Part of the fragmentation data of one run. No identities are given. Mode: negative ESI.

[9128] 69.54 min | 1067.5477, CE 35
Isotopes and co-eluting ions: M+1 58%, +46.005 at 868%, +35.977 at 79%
{"data": [[967.574, 100], [1049.407, 82], [651.565, 42], [921.545, 27], [741.376, 26], [879.516, 25], [723.412, 24], [733.431, 22], [941.616, 20], [759.565, 9], [583.423, 6], [1025.544, 6], [923.590, 6], [751.570, 5]]}

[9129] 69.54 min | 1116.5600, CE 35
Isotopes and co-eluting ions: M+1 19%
{"data": [[1026.334, 100], [1016.444, 90], [1025.402, 76], [990.469, 24], [1098.005, 14], [963.948, 14], [650.774, 13], [1097.393, 12], [1079.738, 11], [1026.950, 11], [870.735, 10], [970.676, 10], [939.470, 10], [699.539, 8]]}

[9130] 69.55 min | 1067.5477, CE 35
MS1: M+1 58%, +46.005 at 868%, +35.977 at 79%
{"data": [[967.527, 100], [1049.449, 90], [1050.453, 75], [968.505, 74], [651.475, 46], [741.484, 34], [879.546, 33], [733.434, 32], [742.508, 27], [652.494, 25], [734.552, 22], [922.614, 19], [942.476, 19], [723.339, 19]]}

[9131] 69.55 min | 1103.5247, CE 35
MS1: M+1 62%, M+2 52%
{"data": [[1068.520, 100], [821.790, 23]]}

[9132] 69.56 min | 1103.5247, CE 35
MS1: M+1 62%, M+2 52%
{"data": [[779.509, 100], [959.324, 27], [999.546, 20], [1085.803, 16], [1068.571, 15], [1090.257, 5], [893.407, 5], [1023.429, 4], [693.569, 4]]}

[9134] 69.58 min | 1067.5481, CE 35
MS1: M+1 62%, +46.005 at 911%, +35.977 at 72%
{"data": [[967.514, 100], [1049.449, 91], [968.502, 65], [1050.447, 55], [879.432, 39], [651.693, 37], [723.353, 24], [742.426, 24], [741.443, 22], [733.450, 20], [921.602, 20], [922.624, 15], [1026.162, 15], [457.425, 14]]}

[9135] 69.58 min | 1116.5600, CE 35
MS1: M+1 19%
{"data": [[1016.652, 100], [1025.571, 95], [1026.679, 44], [1015.374, 13], [850.728, 12], [1074.511, 10], [1017.443, 10], [942.272, 8], [633.320, 8], [988.906, 8], [963.446, 7], [1004.671, 7], [692.320, 5], [1001.453, 5]]}

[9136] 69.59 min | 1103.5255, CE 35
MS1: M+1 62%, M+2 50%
{"data": [[935.541, 100], [1067.802, 57]]}

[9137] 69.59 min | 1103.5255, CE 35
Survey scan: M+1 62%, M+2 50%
{"data": [[959.547, 100], [797.493, 88], [865.495, 60], [779.713, 59], [993.706, 40], [844.129, 32], [1061.629, 27], [911.668, 25], [985.330, 16], [778.814, 12], [1085.831, 5]]}

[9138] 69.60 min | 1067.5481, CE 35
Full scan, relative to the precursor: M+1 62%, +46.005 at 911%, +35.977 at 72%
{"data": [[1050.461, 100], [968.526, 66], [969.628, 60], [1051.456, 50], [652.494, 34], [742.430, 31], [880.527, 29], [922.537, 27], [734.419, 17], [741.445, 16], [724.535, 15], [651.529, 14], [584.501, 14], [923.495, 14]]}

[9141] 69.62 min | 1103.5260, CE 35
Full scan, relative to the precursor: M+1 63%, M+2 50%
{"data": [[1068.543, 100], [1086.294, 44], [779.630, 26], [959.436, 16], [1069.187, 16], [784.166, 11], [961.203, 9]]}

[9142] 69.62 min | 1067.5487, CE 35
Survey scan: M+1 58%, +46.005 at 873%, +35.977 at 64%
{"data": [[968.559, 100], [1050.474, 82], [969.653, 68], [1051.469, 57], [652.536, 44], [922.617, 31], [734.472, 25], [880.514, 24], [742.460, 24], [942.603, 23], [881.564, 22], [923.519, 17], [741.464, 17], [458.398, 15]]}

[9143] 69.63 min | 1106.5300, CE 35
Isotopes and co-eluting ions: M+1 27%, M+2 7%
{"data": [[780.282, 100], [960.342, 79], [1062.676, 76], [784.919, 54], [818.573, 49], [1068.455, 40], [812.443, 34], [1086.465, 24], [779.289, 17], [1053.377, 16], [1087.073, 16], [798.306, 13], [606.892, 6]]}

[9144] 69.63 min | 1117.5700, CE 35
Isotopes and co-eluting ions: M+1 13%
{"data": [[1017.673, 100], [1026.590, 76], [1099.175, 54], [971.005, 45], [879.498, 19], [1075.612, 16], [711.537, 15], [1018.807, 13], [795.006, 13], [851.295, 13], [1027.671, 10], [991.563, 10], [532.879, 9], [771.476, 7]]}

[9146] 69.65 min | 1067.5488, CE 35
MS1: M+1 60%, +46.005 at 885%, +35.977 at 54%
{"data": [[1050.472, 100], [968.679, 78], [969.605, 41], [652.483, 34], [1051.559, 32], [880.486, 30], [742.495, 27], [922.583, 25], [967.971, 23], [651.571, 21], [734.419, 21], [724.379, 19], [741.550, 14], [584.426, 13]]}

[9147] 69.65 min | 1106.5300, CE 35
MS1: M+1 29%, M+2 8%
{"data": [[672.284, 100], [866.385, 86], [780.632, 85], [962.574, 53], [654.340, 38], [1086.065, 37], [1069.496, 31], [1088.471, 31], [1062.610, 28], [797.298, 28], [644.283, 19], [1087.191, 19], [843.914, 19], [960.653, 14]]}

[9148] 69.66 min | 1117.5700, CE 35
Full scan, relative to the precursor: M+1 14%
{"data": [[1017.149, 100], [1025.969, 40], [1028.465, 34], [1017.796, 34], [991.464, 17], [969.675, 17], [422.318, 15], [1074.526, 12], [1026.756, 11], [1075.411, 9], [378.019, 9], [809.572, 8], [593.306, 7], [1005.579, 6]]}

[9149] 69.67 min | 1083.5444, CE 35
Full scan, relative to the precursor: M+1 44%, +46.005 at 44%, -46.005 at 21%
{"data": [[969.553, 100], [941.552, 42], [1039.449, 35], [498.213, 9], [983.760, 9], [497.197, 9], [921.393, 8], [651.602, 6], [957.577, 6], [499.228, 6], [951.728, 5], [1065.399, 5], [1020.680, 3], [723.079, 3]]}

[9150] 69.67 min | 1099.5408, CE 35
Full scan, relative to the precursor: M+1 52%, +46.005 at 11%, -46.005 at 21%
{"data": [[1081.614, 100], [1025.904, 99]]}

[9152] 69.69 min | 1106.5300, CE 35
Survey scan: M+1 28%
{"data": [[960.113, 100], [779.518, 93], [959.213, 75], [1085.728, 71], [980.640, 65], [798.406, 37], [873.710, 36], [780.596, 29], [924.487, 22], [797.773, 22], [1088.684, 11], [521.292, 11]]}

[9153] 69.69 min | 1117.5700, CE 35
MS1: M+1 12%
{"data": [[1017.494, 100], [991.496, 66], [1016.329, 30], [1075.486, 30], [1026.784, 28], [954.298, 19], [1026.157, 11], [990.649, 7], [1004.755, 6], [1018.438, 5], [842.655, 5], [532.384, 5], [667.415, 4], [992.205, 3]]}

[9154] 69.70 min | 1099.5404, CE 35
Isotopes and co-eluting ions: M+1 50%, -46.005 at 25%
{"data": [[615.482, 100], [957.015, 40], [1082.710, 32], [1081.219, 30], [650.381, 27], [691.334, 11]]}

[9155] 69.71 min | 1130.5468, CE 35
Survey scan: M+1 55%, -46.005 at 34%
{"data": [[1067.594, 100], [1083.716, 12], [981.975, 11], [1059.603, 10], [804.445, 7], [854.419, 7], [1091.813, 7], [1068.844, 5], [1041.467, 4], [864.810, 4], [819.593, 4], [1069.908, 3]]}

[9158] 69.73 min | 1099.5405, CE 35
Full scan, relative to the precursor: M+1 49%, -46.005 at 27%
{"data": [[1081.422, 100], [1071.484, 20]]}

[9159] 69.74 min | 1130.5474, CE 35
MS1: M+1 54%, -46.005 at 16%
{"data": [[1067.633, 100], [1069.642, 12], [713.289, 11], [1056.505, 8], [980.433, 7], [1068.624, 4], [1072.432, 3], [1003.133, 3], [864.431, 3], [509.316, 3], [804.287, 3], [981.443, 2]]}

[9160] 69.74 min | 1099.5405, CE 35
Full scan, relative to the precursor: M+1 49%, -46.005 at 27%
{"data": [[986.028, 100], [616.832, 48], [556.528, 15]]}

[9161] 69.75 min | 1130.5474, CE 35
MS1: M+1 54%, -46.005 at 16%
{"data": [[1067.669, 100], [805.342, 6], [1091.698, 3], [1111.990, 3]]}

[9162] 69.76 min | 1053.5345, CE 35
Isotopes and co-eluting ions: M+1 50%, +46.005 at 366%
{"data": [[953.573, 100], [651.532, 50], [921.678, 31], [1035.410, 31], [741.457, 30], [927.549, 24], [723.316, 23], [583.695, 14], [891.551, 13], [733.622, 12], [939.471, 11], [703.544, 10], [759.596, 6], [1011.522, 6]]}

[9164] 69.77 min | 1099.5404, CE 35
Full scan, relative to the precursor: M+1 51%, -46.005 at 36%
{"data": [[1081.932, 100], [1010.754, 43], [1082.939, 24]]}

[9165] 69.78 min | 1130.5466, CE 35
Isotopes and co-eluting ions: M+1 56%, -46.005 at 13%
{"data": [[1067.637, 100], [1112.483, 13], [950.283, 7], [1070.529, 6], [1069.892, 6], [804.219, 5], [818.660, 5], [803.598, 3], [967.562, 3], [968.612, 3], [863.296, 2], [946.789, 2]]}

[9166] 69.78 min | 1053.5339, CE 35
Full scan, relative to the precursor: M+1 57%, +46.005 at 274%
{"data": [[953.529, 100], [651.526, 46], [1035.394, 44], [741.477, 39], [723.327, 29], [921.637, 21], [865.397, 13], [927.728, 11], [891.600, 11], [583.348, 9], [939.622, 8], [911.547, 6], [877.328, 5], [903.513, 5]]}

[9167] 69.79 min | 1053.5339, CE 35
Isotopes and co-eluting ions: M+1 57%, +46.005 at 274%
{"data": [[954.662, 100], [953.557, 84], [651.478, 35], [652.594, 31], [741.544, 27], [1036.434, 25], [1035.352, 19], [922.542, 18], [723.478, 18], [742.559, 14], [927.582, 14], [1012.537, 14], [921.709, 13], [733.508, 12]]}

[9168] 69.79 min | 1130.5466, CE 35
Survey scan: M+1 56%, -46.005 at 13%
{"data": [[1067.605, 100], [910.434, 6], [1091.056, 4], [1112.025, 3], [834.525, 3], [865.786, 2], [1091.838, 2], [1070.307, 2]]}

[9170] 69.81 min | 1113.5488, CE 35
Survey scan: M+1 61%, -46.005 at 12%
{"data": [[1014.467, 100], [1095.465, 99], [1093.777, 47]]}

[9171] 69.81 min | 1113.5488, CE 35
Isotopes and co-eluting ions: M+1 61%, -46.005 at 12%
{"data": [[1014.750, 100], [1076.030, 49], [1009.638, 43], [1054.501, 41], [935.718, 28], [988.516, 24], [1053.576, 20]]}

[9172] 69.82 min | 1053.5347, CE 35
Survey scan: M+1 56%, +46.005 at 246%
{"data": [[953.510, 100], [651.542, 46], [1035.477, 37], [741.419, 29], [891.479, 18], [723.347, 17], [921.681, 15], [865.499, 15], [927.449, 14], [583.378, 11], [939.522, 9], [703.527, 9], [563.528, 7], [733.450, 6]]}

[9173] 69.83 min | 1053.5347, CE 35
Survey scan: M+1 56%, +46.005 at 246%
{"data": [[953.556, 100], [1035.394, 72], [954.568, 64], [651.468, 52], [741.534, 39], [723.334, 36], [1036.527, 32], [652.458, 22], [891.525, 21], [921.529, 19], [865.516, 17], [927.622, 14], [724.322, 13], [866.448, 13]]}

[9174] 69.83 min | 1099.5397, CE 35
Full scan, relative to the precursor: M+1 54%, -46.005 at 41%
{"data": [[1083.559, 100]]}

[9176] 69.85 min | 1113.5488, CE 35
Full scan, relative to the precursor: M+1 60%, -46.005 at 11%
{"data": [[955.443, 100], [943.348, 87], [1055.575, 86], [788.303, 27], [1092.878, 27], [1010.146, 16]]}

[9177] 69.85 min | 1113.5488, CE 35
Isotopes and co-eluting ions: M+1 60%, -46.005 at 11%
{"data": [[1054.415, 100], [1076.793, 51], [1014.332, 32], [941.628, 28], [1051.659, 21]]}

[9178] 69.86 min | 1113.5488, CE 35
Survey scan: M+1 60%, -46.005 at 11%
{"data": [[1025.536, 100], [1016.081, 41], [973.099, 18], [1054.698, 17], [990.441, 11], [1041.705, 11], [672.223, 9], [1071.557, 5], [577.774, 4], [1094.710, 4]]}

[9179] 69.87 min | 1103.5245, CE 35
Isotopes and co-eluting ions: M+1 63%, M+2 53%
{"data": [[1061.470, 100], [1003.590, 51], [1060.687, 50]]}

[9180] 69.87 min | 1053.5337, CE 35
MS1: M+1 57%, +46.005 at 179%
{"data": [[953.542, 100], [1035.439, 93], [651.489, 80], [954.525, 71], [723.250, 46], [1036.568, 44], [741.406, 39], [652.574, 35], [891.562, 30], [865.577, 27], [742.354, 21], [927.449, 20], [583.502, 19], [703.418, 18]]}

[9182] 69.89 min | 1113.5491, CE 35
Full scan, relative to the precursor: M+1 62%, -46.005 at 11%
{"data": [[949.523, 100], [973.980, 88], [1012.669, 67], [1093.640, 58], [1013.799, 57]]}

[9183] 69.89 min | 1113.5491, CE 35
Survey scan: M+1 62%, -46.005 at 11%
{"data": [[1054.799, 100], [1082.152, 39], [1028.522, 37], [1078.765, 30], [933.737, 25], [1076.645, 24], [842.516, 23], [1053.560, 16]]}

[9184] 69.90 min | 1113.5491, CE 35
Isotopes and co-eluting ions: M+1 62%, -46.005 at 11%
{"data": [[1025.593, 100], [1073.665, 40], [856.427, 21], [1054.374, 20], [1015.568, 15], [990.618, 10], [1071.430, 9], [653.690, 8], [1016.574, 8], [1006.814, 5]]}

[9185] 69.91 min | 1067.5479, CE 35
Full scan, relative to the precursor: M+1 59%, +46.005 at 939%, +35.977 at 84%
{"data": [[967.560, 100], [1049.610, 92], [879.617, 49], [651.461, 47], [741.564, 42], [733.536, 24], [921.572, 21], [723.338, 15], [941.597, 14], [457.356, 12], [751.552, 11], [1048.868, 9], [563.286, 7], [583.478, 7]]}

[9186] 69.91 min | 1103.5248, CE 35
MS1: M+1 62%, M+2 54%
{"data": [[1067.574, 100], [1041.710, 28]]}

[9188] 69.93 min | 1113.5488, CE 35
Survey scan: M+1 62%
{"data": [[1025.435, 100], [1016.339, 32], [932.539, 23], [1026.112, 3]]}

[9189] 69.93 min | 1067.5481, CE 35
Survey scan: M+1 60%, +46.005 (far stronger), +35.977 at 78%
{"data": [[967.611, 100], [879.569, 79], [1049.463, 74], [733.582, 55], [741.576, 44], [651.619, 32], [921.624, 28], [583.541, 15], [723.462, 14], [941.724, 12], [751.501, 12], [563.405, 8], [859.490, 7], [437.336, 6]]}

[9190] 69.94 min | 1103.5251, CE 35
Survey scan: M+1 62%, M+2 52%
{"data": [[1012.700, 100], [1003.614, 12]]}

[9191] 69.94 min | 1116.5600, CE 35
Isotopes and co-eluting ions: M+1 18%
{"data": [[1016.488, 100], [1025.666, 90], [1026.638, 61], [1074.416, 33], [910.161, 20], [990.685, 10], [1098.681, 9], [972.575, 8], [427.321, 8], [747.603, 6], [940.669, 6], [836.493, 5], [822.379, 4], [1004.846, 3]]}

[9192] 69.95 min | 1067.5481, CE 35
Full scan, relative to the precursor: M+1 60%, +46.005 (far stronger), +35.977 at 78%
{"data": [[1049.522, 100], [967.566, 61], [879.589, 53], [968.571, 51], [1050.615, 41], [880.574, 38], [741.537, 37], [733.505, 37], [651.485, 29], [742.572, 24], [723.408, 22], [652.504, 21], [921.515, 19], [734.560, 12]]}

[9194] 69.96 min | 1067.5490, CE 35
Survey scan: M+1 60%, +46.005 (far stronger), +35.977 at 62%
{"data": [[967.646, 100], [1049.436, 91], [879.571, 68], [741.521, 37], [651.592, 35], [733.532, 34], [921.610, 21], [723.399, 14], [457.456, 14], [583.456, 12], [941.565, 12], [751.607, 9], [1005.560, 8], [1025.662, 8]]}

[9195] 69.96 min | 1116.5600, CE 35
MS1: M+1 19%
{"data": [[1016.484, 100], [1025.422, 35], [1017.518, 20], [990.168, 13], [1074.239, 9], [964.798, 8], [1029.666, 6], [1026.503, 5], [1004.633, 5], [817.889, 4], [836.912, 3], [1054.332, 2]]}

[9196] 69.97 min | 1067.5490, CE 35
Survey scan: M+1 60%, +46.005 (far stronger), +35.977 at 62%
{"data": [[967.565, 100], [1049.496, 95], [968.652, 83], [879.465, 74], [1050.439, 66], [741.429, 44], [733.465, 42], [880.513, 35], [651.517, 32], [742.534, 29], [723.416, 20], [921.519, 17], [941.586, 15], [652.605, 15]]}

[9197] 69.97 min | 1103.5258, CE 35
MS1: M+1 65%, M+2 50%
{"data": [[1002.434, 100], [897.265, 52]]}

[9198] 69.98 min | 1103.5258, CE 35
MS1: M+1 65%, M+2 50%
{"data": [[959.312, 100], [1086.163, 53], [873.700, 45], [899.394, 29], [833.818, 27], [943.224, 23], [837.264, 17], [773.996, 16]]}

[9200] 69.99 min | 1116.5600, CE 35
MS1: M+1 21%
{"data": [[1016.501, 100], [1074.611, 27], [1004.455, 9], [870.386, 9], [1002.587, 7], [990.558, 6], [515.789, 6], [958.508, 4], [1027.193, 4], [1017.450, 3], [726.304, 3], [386.155, 3], [1098.477, 2], [532.045, 2]]}

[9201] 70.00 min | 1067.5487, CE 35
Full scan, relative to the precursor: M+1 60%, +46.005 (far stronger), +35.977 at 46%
{"data": [[1049.452, 100], [879.525, 95], [1050.557, 91], [968.603, 77], [967.583, 75], [880.530, 62], [741.480, 46], [733.508, 44], [651.459, 40], [652.555, 37], [742.416, 36], [457.390, 22], [922.601, 21], [941.492, 20]]}

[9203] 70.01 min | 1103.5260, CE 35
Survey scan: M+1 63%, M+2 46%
{"data": [[959.355, 100], [979.787, 26], [877.488, 16], [1086.286, 14], [941.652, 11], [653.817, 7], [779.731, 7]]}

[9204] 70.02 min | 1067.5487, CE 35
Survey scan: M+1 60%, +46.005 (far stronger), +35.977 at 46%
{"data": [[1050.479, 100], [968.582, 69], [880.575, 62], [969.643, 55], [1051.497, 50], [742.479, 38], [734.526, 35], [881.544, 28], [652.450, 27], [724.408, 15], [922.743, 14], [879.479, 14], [1006.419, 14], [735.612, 13]]}

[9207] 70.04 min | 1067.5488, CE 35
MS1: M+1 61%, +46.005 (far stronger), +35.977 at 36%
{"data": [[1050.484, 100], [968.621, 71], [880.522, 69], [1051.523, 42], [742.466, 37], [734.469, 36], [969.672, 32], [652.622, 31], [881.565, 20], [733.565, 17], [922.564, 16], [879.546, 14], [967.964, 14], [741.424, 14]]}

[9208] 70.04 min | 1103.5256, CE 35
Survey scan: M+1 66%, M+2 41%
{"data": [[1085.840, 100], [793.984, 70], [979.841, 33], [779.129, 18]]}

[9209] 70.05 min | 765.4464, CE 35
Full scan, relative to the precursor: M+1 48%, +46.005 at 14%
{"data": [[615.511, 100], [457.456, 44], [437.353, 15], [525.576, 7], [497.491, 6], [553.594, 5], [571.393, 5], [633.399, 3], [359.312, 2], [455.263, 2]]}

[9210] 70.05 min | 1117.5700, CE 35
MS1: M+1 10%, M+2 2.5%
{"data": [[1016.549, 100], [1026.186, 90], [1017.486, 72], [1026.831, 48], [1027.827, 16], [1100.109, 13], [635.548, 12], [1004.534, 11], [700.458, 8], [970.478, 8], [719.654, 5], [1098.410, 5], [535.184, 4], [531.909, 4]]}

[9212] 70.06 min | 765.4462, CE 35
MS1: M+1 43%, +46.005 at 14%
{"data": [[615.549, 100], [457.401, 41], [437.414, 22], [553.474, 8], [633.476, 8], [525.655, 6], [455.413, 4], [571.695, 4], [425.467, 3], [479.268, 3], [527.555, 3], [497.590, 3], [407.459, 2]]}

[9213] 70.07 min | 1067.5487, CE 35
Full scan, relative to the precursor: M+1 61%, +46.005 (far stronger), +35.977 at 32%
{"data": [[1050.475, 100], [968.579, 84], [880.591, 57], [734.487, 49], [969.560, 46], [742.530, 41], [1051.490, 32], [652.586, 31], [967.897, 19], [724.410, 19], [881.551, 19], [879.800, 18], [741.479, 15], [922.615, 14]]}

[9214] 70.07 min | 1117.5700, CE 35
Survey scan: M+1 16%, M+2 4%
{"data": [[1017.545, 100], [1016.475, 79], [1026.458, 77], [1074.441, 29], [1098.582, 22], [532.113, 21], [1027.551, 20], [850.639, 13], [1073.384, 11], [803.610, 8], [690.367, 7], [906.718, 4], [842.299, 4], [699.534, 3]]}

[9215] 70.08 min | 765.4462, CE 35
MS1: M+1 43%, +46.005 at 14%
{"data": [[615.450, 100], [616.496, 43], [437.403, 17], [458.548, 10], [554.566, 8], [553.571, 6], [633.607, 5], [528.603, 5], [456.885, 4], [525.486, 3], [409.422, 3], [499.494, 3], [500.234, 3], [455.281, 2]]}

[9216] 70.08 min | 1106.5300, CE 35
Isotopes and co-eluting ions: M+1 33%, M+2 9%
{"data": [[1085.816, 100], [976.138, 52], [958.833, 29], [780.451, 26], [959.447, 16]]}

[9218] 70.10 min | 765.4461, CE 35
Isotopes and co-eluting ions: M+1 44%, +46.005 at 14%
{"data": [[615.510, 100], [457.410, 42], [437.536, 16], [525.629, 15], [553.397, 11], [479.533, 5], [633.487, 4], [497.702, 3], [571.367, 3], [375.276, 2]]}

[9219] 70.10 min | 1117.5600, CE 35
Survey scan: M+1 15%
{"data": [[1026.466, 100], [1016.147, 48], [1017.384, 39], [396.046, 16], [533.283, 15], [1018.438, 9], [924.472, 9], [374.189, 8], [1099.405, 6], [595.299, 5], [1004.733, 4], [904.436, 4], [1005.466, 4], [532.298, 2]]}

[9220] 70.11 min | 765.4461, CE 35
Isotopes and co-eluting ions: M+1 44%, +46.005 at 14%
{"data": [[615.462, 100], [616.444, 50], [457.425, 39], [458.468, 17], [437.477, 11], [553.448, 9], [525.597, 7], [571.427, 5], [554.400, 5], [633.458, 5], [438.372, 4], [497.431, 3], [425.472, 3], [527.516, 3]]}

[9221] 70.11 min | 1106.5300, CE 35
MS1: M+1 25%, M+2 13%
{"data": [[1085.695, 100], [943.667, 41]]}

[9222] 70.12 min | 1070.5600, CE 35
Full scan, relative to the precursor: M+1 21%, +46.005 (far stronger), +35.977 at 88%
{"data": [[1051.452, 100], [969.582, 81], [881.588, 61], [1052.516, 43], [970.597, 41], [743.544, 41], [735.469, 25], [653.576, 21], [734.595, 20], [882.601, 20], [742.480, 17], [968.435, 17], [923.605, 15], [880.646, 15]]}

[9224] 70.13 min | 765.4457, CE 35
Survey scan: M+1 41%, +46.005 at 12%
{"data": [[615.481, 100], [616.434, 37], [457.532, 33], [437.432, 14], [458.503, 11], [553.486, 10], [525.459, 7], [526.445, 4], [499.612, 4], [497.464, 3], [633.565, 3], [634.555, 3], [425.385, 3], [571.272, 2]]}

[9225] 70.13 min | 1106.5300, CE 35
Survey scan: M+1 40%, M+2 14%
{"data": [[1085.941, 100], [1089.985, 47], [780.534, 28], [934.786, 23]]}

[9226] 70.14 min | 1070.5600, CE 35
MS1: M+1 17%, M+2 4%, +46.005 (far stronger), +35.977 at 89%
{"data": [[969.597, 100], [1051.507, 100], [1052.496, 72], [881.589, 69], [970.602, 54], [743.497, 39], [968.586, 29], [735.563, 27], [880.602, 26], [882.598, 25], [653.550, 24], [742.642, 23], [734.597, 20], [923.520, 19]]}

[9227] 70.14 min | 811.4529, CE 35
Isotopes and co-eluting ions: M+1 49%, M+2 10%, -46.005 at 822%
{"data": [[769.726, 100], [607.535, 71], [489.321, 42], [295.300, 17]]}

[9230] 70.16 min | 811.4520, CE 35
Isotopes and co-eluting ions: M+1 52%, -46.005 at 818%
{"data": [[452.194, 100], [513.595, 39], [712.370, 30]]}

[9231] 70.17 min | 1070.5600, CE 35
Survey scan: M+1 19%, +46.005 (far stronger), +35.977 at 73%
{"data": [[1051.460, 100], [969.640, 91], [881.583, 61], [1052.558, 60], [970.701, 47], [735.595, 32], [968.802, 31], [653.414, 29], [743.564, 27], [880.884, 26], [742.659, 22], [882.455, 21], [923.553, 20], [943.494, 20]]}

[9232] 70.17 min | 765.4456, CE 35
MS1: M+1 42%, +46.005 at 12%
{"data": [[616.486, 100], [458.431, 33], [617.523, 26], [615.615, 21], [457.556, 21], [438.416, 13], [437.455, 8], [554.500, 7], [634.411, 7], [526.550, 6], [525.555, 3], [572.567, 3], [456.157, 3], [426.472, 3]]}

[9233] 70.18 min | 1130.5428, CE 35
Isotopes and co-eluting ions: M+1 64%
{"data": [[1085.872, 100]]}

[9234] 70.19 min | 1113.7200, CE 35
{"data": [[1071.372, 100]]}

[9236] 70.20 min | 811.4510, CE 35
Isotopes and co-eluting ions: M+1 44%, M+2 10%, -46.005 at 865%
{"data": [[481.303, 100], [465.264, 82], [555.768, 42], [277.483, 23]]}

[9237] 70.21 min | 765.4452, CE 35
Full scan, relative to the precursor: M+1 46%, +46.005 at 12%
{"data": [[616.425, 100], [458.389, 30], [615.427, 21], [617.450, 19], [457.503, 9], [572.428, 8], [554.470, 7], [459.467, 7], [498.527, 6], [526.546, 5], [437.479, 5], [439.406, 4], [456.860, 4], [410.479, 4]]}

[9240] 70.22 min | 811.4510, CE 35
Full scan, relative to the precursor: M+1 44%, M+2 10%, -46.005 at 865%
{"data": [[795.254, 100], [499.351, 69]]}

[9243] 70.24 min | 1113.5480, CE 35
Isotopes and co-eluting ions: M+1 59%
{"data": [[1014.804, 100]]}

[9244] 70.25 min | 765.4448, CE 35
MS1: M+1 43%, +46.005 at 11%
{"data": [[616.520, 100], [458.464, 33], [615.625, 19], [617.550, 17], [438.378, 13], [634.562, 10], [437.417, 9], [456.706, 7], [554.571, 6], [526.484, 6], [459.472, 5], [573.196, 4], [426.362, 4], [410.468, 3]]}

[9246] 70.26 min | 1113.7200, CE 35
{"data": [[902.817, 100], [900.981, 18]]}

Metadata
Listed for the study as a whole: food metagenome, blank sample
Acquired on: LTQ-FT (Thermo Fisher Scientific)
Sample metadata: food: Tofu; organism: food metagenome
Project: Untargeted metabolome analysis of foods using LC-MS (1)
